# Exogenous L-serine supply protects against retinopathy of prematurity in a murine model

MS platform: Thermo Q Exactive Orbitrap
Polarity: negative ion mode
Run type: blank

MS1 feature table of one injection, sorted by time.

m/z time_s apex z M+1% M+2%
152.985 662 4.2e4 - - -
162.959 662 3.3e4 - - -
172.957 668 1.9e6 - - -
154.946 668 1.0e6 - - -
166.982 668 1.7e5 - - -
194.939 668 1.2e5 - - -
310.901 668 6.3e4 - - -
292.890 669 9.9e4 - - -
156.943 671 4.5e4 - - -
146.045 672 6.0e4 - - -
132.029 679 1.4e5 - - -
124.006 679 6.9e4 - - -
132.055 686 9.7e4 - - -
156.943 687 4.0e4 - - -
137.039 691 4.9e4 - - -
106.040 695 1.3e6 - - -
107.035 695 4.9e5 - - -
109.039 695 1.3e5 - - -
121.051 695 8.2e4 1 6 -
91.029 695 7.4e4 - - -
163.061 695 7.2e4 1 9 -
133.051 695 5.6e4 - - -
136.050 695 5.1e4 - - -
157.051 695 4.9e4 - - -
90.009 695 4.8e4 - - -
118.040 695 4.7e4 - - -
148.050 695 4.6e4 1 7 -
171.066 695 4.6e4 - - -
120.055 695 4.6e4 - - -
159.066 695 3.6e4 - - -
105.045 695 3.6e4 - - -
150.066 695 3.4e4 - - -
186.077 697 3.8e4 - - -
133.013 700 2.9e5 - - -
114.935 701 2.4e5 - - -
145.051 702 9.3e4 - - -
81.045 702 3.3e4 - - -
130.040 708 4.6e4 - - -
131.035 709 1.0e5 1 5 14
92.024 711 4.5e4 - - -
